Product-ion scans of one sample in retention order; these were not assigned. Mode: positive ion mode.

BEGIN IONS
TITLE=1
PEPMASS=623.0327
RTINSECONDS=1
623.0313 948
621.2836 124
621.1994 115
558.0176 508
541.0097 228
540.0059 999
526.7501 140
477.9913 342
475.9990 228
456.0359 131
455.9856 156
452.8788 129
416.9526 197
415.9717 168
415.0066 122
413.9758 152
395.9584 179
393.9726 383
354.9611 131
351.9591 234
331.9508 310
290.0031 115
289.9405 133
254.1029 129
228.0053 117
204.9716 266
203.9995 115
115.0530 115
END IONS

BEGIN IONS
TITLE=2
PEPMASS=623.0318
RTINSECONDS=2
623.0312 990
559.0248 138
558.0190 342
542.0049 90
540.9996 114
540.0062 999
478.9854 153
477.9870 500
477.6902 149
475.9928 112
457.9796 95
456.9974 103
455.9861 405
453.9934 129
416.9593 209
415.9760 172
395.9703 129
393.9742 497
353.9563 185
351.9652 105
331.9538 243
329.9647 200
290.9282 116
289.9386 224
267.9453 144
229.9241 153
122.9891 142
71.8833 142
END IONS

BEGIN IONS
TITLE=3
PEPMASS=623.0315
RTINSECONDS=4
623.0294 764
619.9357 93
608.3787 100
559.0088 68
558.0173 183
541.0009 225
540.0028 999
477.9842 302
475.9919 161
473.7184 91
455.9868 297
433.9812 77
415.9739 236
414.9764 77
413.9696 71
395.9636 77
393.9667 299
373.9565 120
352.9508 175
351.9630 220
331.9495 65
291.9357 104
290.9231 80
289.9407 128
287.9531 88
280.8970 91
274.9387 61
247.9238 88
END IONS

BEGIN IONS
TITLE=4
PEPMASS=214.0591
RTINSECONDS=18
174.0780 132
173.0690 999
172.0618 812
169.0779 74
157.1668 84
146.0636 55
145.0739 84
145.0505 158
125.0370 99
119.0477 241
106.0692 104
END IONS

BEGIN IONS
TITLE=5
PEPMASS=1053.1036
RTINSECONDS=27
924.0199 157
923.0112 318
922.1970 53
922.0116 999
628.0305 84
251.0731 108
242.0205 59
END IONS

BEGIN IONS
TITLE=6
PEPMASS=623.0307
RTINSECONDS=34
623.0339 860
618.3878 104
559.0471 153
558.0148 192
556.8366 117
541.0017 230
540.0029 999
506.8225 131
495.0017 119
477.9922 293
475.9946 278
457.9883 144
455.9867 219
415.9741 203
413.9719 108
393.9717 199
352.0594 124
351.9578 140
349.9664 115
331.9576 115
291.9315 163
289.9396 113
258.9902 126
248.9766 248
245.9404 106
231.9120 113
188.0715 131
174.0500 133
END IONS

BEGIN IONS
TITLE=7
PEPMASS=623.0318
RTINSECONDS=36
623.0298 999
602.0333 134
559.0182 132
558.0151 182
541.0153 220
540.0839 105
540.0060 840
539.9359 171
477.9848 255
475.9940 236
457.9815 125
455.9945 259
416.9512 144
415.9652 222
413.9785 245
393.9695 332
391.9820 90
354.9470 138
353.9530 98
351.9567 96
331.9545 305
329.9524 192
290.9384 88
269.9364 178
268.9209 134
247.9396 140
226.9729 130
129.0046 146
END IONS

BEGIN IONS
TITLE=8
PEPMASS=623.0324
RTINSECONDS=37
623.0295 999
559.0175 118
558.0898 99
558.0117 321
541.0023 319
540.0073 937
477.9877 433
475.9934 195
458.6592 135
455.9886 145
435.3483 127
415.9699 106
396.0299 124
394.0386 122
393.9701 95
379.8256 129
371.9659 112
354.9525 126
353.9490 126
331.9491 158
329.9660 102
310.9249 129
289.9444 100
247.9469 120
245.9062 133
206.9719 141
168.0087 143
98.9218 143
END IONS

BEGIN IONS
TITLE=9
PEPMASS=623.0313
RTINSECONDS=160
623.0327 831
612.5400 155
559.0061 146
558.0135 407
541.0146 221
540.0038 999
478.2601 161
477.9848 652
475.9989 230
464.9000 150
455.9907 230
415.9783 139
413.9800 161
395.9738 150
393.9746 298
392.9738 137
391.9735 179
353.9588 192
352.0372 139
351.9607 159
332.9351 135
331.9532 199
311.0020 135
268.9845 146
182.9706 164
164.9284 144
154.0695 148
121.0220 135
END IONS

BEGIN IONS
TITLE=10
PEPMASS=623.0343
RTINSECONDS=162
623.0330 977
594.6031 151
558.4144 122
558.0219 462
541.0063 182
540.0070 999
494.9491 171
477.9873 378
475.9977 413
469.2307 175
455.9937 223
427.9887 130
417.2251 147
416.9509 165
414.9584 120
413.9804 153
373.9560 147
370.9636 120
351.9614 374
329.9605 198
301.0189 130
290.9268 211
289.9456 248
288.0052 134
255.1467 147
250.0507 132
221.0742 147
206.9775 136
END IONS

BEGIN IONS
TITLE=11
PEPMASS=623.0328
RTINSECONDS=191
623.0333 999
618.7689 171
602.6172 174
602.0269 232
586.1398 195
558.0220 482
541.0074 372
540.0097 798
486.6647 161
477.9838 324
475.9999 480
456.9978 240
455.9819 464
415.9681 382
413.9759 256
394.9836 200
393.9707 324
374.8362 200
357.1576 161
354.9441 169
336.9767 179
331.9567 272
289.9478 171
262.1218 177
211.9658 166
207.9736 158
205.0854 171
147.0958 179
END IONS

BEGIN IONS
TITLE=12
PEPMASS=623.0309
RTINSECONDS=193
623.0284 999
621.4618 109
574.7214 108
559.0103 113
558.0156 236
541.0048 97
540.0057 591
529.2192 101
519.9966 154
497.1842 100
477.9843 331
477.0021 154
475.9874 327
475.7980 94
415.9724 121
410.9667 95
396.9449 105
393.9751 147
383.1331 95
378.9501 101
310.9329 106
272.9353 109
250.9344 94
177.0392 105
145.0895 94
130.0451 116
112.0535 113
110.0711 113
END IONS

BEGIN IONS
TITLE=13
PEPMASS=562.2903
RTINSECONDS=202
560.3141 133
534.7281 120
509.2514 150
508.4667 164
431.2024 133
410.2382 116
360.2027 153
348.6812 172
337.1342 124
332.2247 118
316.1337 185
312.1741 131
302.2514 135
258.1114 126
252.1200 129
246.1276 116
245.1292 153
242.1581 120
235.0986 124
230.1688 172
229.1537 999
212.1514 142
209.0819 177
208.8491 129
185.1618 157
185.0966 144
120.0792 157
104.0500 153
END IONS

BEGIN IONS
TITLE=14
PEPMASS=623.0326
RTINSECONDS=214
623.0367 378
603.3104 86
559.0197 168
558.0164 148
543.7842 95
540.0042 999
534.2265 82
492.5411 85
478.9979 144
477.9900 334
475.9972 110
456.8681 88
455.9853 144
452.0583 87
415.9723 128
413.9768 156
393.9697 115
351.9603 103
350.9375 95
333.9585 83
331.9581 139
293.9216 85
274.9307 90
273.3230 91
266.9293 81
223.0824 98
136.0731 100
128.9164 86
END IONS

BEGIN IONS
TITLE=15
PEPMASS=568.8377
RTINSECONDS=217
553.3522 153
502.8252 145
472.9192 129
468.2511 199
460.9949 134
438.2771 127
437.1950 131
409.1797 136
398.4742 131
348.2097 127
329.1807 129
326.0433 140
312.1653 149
310.0526 160
307.3214 204
284.2021 177
261.8677 129
234.0055 123
231.1145 256
230.1116 999
228.1662 116
226.1143 134
170.0607 120
148.1513 151
133.0579 129
129.0989 134
101.0677 131
84.0813 140
END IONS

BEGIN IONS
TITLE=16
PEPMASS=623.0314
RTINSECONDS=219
623.0347 999
559.0248 188
558.0169 283
540.0076 718
494.0117 142
477.9954 281
476.9896 130
476.0023 231
457.9805 142
455.9841 241
415.9768 195
414.9825 182
413.9811 173
396.7184 128
393.9719 223
391.9775 154
374.9443 126
331.9551 221
310.9923 158
289.9424 213
272.0299 134
248.9830 128
246.9514 136
217.1371 138
179.0419 126
155.0803 128
129.0965 130
86.0633 150
END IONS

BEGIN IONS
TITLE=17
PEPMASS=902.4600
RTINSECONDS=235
902.4600 330
885.4708 157
870.4195 117
787.8209 141
733.3904 108
675.3204 117
674.3130 326
601.2911 117
553.2634 117
532.2759 110
489.1855 119
463.2054 182
447.2213 119
442.2604 189
441.2489 341
440.2498 999
436.0908 155
435.2290 110
432.2140 155
428.2105 103
378.2348 117
323.1781 130
318.2157 166
287.0982 112
237.1083 164
229.1550 211
217.0990 132
212.0993 384
END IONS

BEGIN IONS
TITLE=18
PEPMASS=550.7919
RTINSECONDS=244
512.2938 155
468.2581 145
441.2455 121
420.9935 135
399.2036 168
366.2213 121
365.2505 135
365.2171 200
360.2039 139
338.2269 129
337.2226 182
324.1654 123
301.1914 121
297.1001 145
291.1715 151
268.0918 125
263.1380 239
245.1213 143
235.1417 200
231.1186 237
230.1110 999
229.8915 139
228.0116 127
213.0868 202
197.1253 145
136.0744 155
133.1007 133
120.0748 118
END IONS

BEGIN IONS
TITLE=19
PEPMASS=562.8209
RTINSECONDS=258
555.3459 206
455.2662 251
454.2141 188
367.9447 218
356.1779 180
345.1832 299
344.1786 999
343.1842 182
342.1846 314
303.9434 215
300.9668 191
292.1794 233
278.1671 302
268.2072 182
247.1289 188
245.1165 455
229.1137 182
227.1017 497
214.1391 185
209.0895 272
200.1508 350
199.1428 488
199.1042 452
171.1462 712
167.1362 215
118.0882 188
101.0685 176
83.1125 212
END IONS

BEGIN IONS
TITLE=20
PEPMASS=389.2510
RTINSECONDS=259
389.2496 999
387.2389 111
373.2140 93
367.1710 109
357.2441 90
350.2118 114
349.2192 97
342.9142 90
342.1858 112
339.1698 90
331.2142 107
329.0868 126
314.9461 112
300.9254 103
297.6878 135
288.1398 88
286.1692 112
280.1017 97
277.1816 116
229.1142 135
200.0945 93
167.0386 120
149.0212 278
140.1425 111
138.0512 90
136.0754 105
102.0040 135
101.0645 86
END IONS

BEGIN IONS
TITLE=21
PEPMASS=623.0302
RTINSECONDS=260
623.0311 886
608.4721 183
607.1097 156
559.0117 165
558.0185 241
540.0057 999
519.9963 160
496.0122 174
489.6641 153
478.9887 160
477.9877 336
475.9933 433
426.8904 156
415.9681 208
413.9716 219
408.9861 153
394.9578 185
393.9743 228
371.9691 262
354.9422 185
334.9336 203
333.9512 156
280.1303 151
159.0962 147
130.0495 149
125.9922 226
120.0789 153
87.0396 151
END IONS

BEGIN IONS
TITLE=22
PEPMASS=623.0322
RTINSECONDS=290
623.0324 999
596.8691 146
558.0127 376
541.0214 163
540.0714 181
540.0071 799
486.7885 177
486.1176 156
478.9999 149
477.9901 785
475.9886 300
455.9920 186
435.9793 170
417.0223 174
415.9747 211
415.8824 151
413.9778 249
368.1512 153
351.9649 223
333.9482 153
331.9768 151
311.9443 188
310.7639 137
249.9848 158
239.0901 144
204.9748 200
169.0256 153
105.9792 156
END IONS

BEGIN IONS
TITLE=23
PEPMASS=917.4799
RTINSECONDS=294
908.4545 605
826.0987 605
806.9821 605
805.0152 681
791.3682 681
789.8590 696
760.4776 620
756.8311 636
685.4236 666
679.2652 590
643.2009 984
641.9260 741
611.8564 605
579.9920 999
574.1566 848
544.9489 590
526.3126 757
519.0043 772
458.8295 666
415.0474 772
356.2232 726
349.8811 757
295.1842 726
281.1142 711
256.1255 560
215.0683 560
201.1167 575
98.0577 681
END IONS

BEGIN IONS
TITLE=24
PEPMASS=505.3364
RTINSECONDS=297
505.3360 999
468.1933 79
429.2396 73
414.1569 67
413.2714 91
389.2627 116
355.8706 98
340.2363 93
339.2214 98
317.1989 100
306.0439 73
303.9748 96
289.1126 67
288.8595 87
288.1535 96
275.1107 122
270.1186 89
268.9576 102
267.1700 125
251.1457 125
208.2663 87
172.9870 100
165.0510 118
158.1177 131
149.0092 104
96.0816 125
86.0946 102
85.0868 67
END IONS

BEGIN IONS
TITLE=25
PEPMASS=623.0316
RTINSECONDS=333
623.0342 999
621.4224 729
558.0182 504
541.0138 191
540.0083 948
522.8572 133
496.0023 140
477.9900 423
475.9926 407
457.9785 253
455.9843 239
451.1678 150
420.8631 131
415.9602 143
411.9836 166
393.9734 260
374.9616 136
373.9815 131
352.9461 131
349.1677 150
333.9467 189
332.7504 140
329.9554 233
289.9435 228
269.9359 168
192.1363 127
117.0167 152
115.0851 138
END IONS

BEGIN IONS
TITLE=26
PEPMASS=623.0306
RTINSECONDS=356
623.0315 873
558.0182 355
541.0018 327
540.0779 135
540.0071 999
491.3554 149
477.9875 533
475.9914 358
459.2425 185
455.9915 196
415.9719 258
413.9750 166
395.9632 187
393.9688 329
388.1104 196
370.9557 135
352.9370 201
331.9544 277
309.9595 152
306.9382 144
287.9544 140
282.2771 204
269.9382 170
268.9958 208
245.9387 133
158.8734 137
145.9986 142
144.0118 166
END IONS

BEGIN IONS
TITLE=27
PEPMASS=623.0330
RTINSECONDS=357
623.0345 999
558.0206 165
541.0126 180
540.0046 912
519.9948 154
479.9875 175
477.9882 438
475.9919 262
458.1866 123
455.9907 199
415.9729 225
414.9630 126
413.9666 123
393.9651 217
373.9673 128
352.9627 126
350.9564 132
329.9675 132
303.3789 143
289.9311 141
287.9510 130
284.9466 141
248.9673 158
246.9171 123
191.0081 191
184.0828 123
171.1122 137
158.9035 130
END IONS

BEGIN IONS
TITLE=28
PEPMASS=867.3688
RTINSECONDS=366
828.2307 41
825.1386 42
766.9595 49
652.9318 39
643.8712 41
617.0595 49
607.5465 47
605.5648 52
528.8925 60
517.0321 39
456.1772 44
455.1661 201
454.1685 390
453.2611 70
453.1672 999
452.2488 50
443.1763 37
438.1952 49
437.1966 114
429.8203 44
423.1944 44
375.7029 36
336.3496 43
319.1454 36
280.8441 48
228.9849 51
165.9332 61
129.0542 46
END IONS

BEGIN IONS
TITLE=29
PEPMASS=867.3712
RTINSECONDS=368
734.9533 35
625.0013 35
607.0917 29
603.5215 36
560.1634 35
551.1246 32
457.1452 29
456.1640 35
455.1713 179
454.2469 34
454.1711 422
453.1664 999
453.0614 30
452.2705 32
438.1972 55
437.1945 118
432.4418 31
417.2172 29
416.2189 33
405.3851 33
399.0543 30
389.0278 30
343.1615 32
335.2172 36
330.7338 29
261.7169 32
211.1018 30
201.1310 32
END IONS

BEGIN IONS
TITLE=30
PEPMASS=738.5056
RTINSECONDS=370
738.5040 999
736.9739 247
732.6362 242
722.3259 285
662.0192 279
646.1020 344
643.9957 311
597.4749 413
593.5433 247
572.0809 242
565.0610 274
438.1946 880
437.1969 440
420.7521 301
409.9758 328
406.7822 274
395.9897 247
324.1004 354
323.3064 338
305.2337 301
294.9926 322
280.2578 279
233.2214 338
185.0818 306
184.0724 349
164.0155 242
148.0423 263
117.0917 333
END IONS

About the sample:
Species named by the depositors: Homo sapiens
Instrument: maXis
Preparation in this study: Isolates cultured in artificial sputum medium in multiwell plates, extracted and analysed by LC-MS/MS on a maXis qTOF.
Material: culture
Medium: artificial sputum medium
Title: CF Strains ASM Media
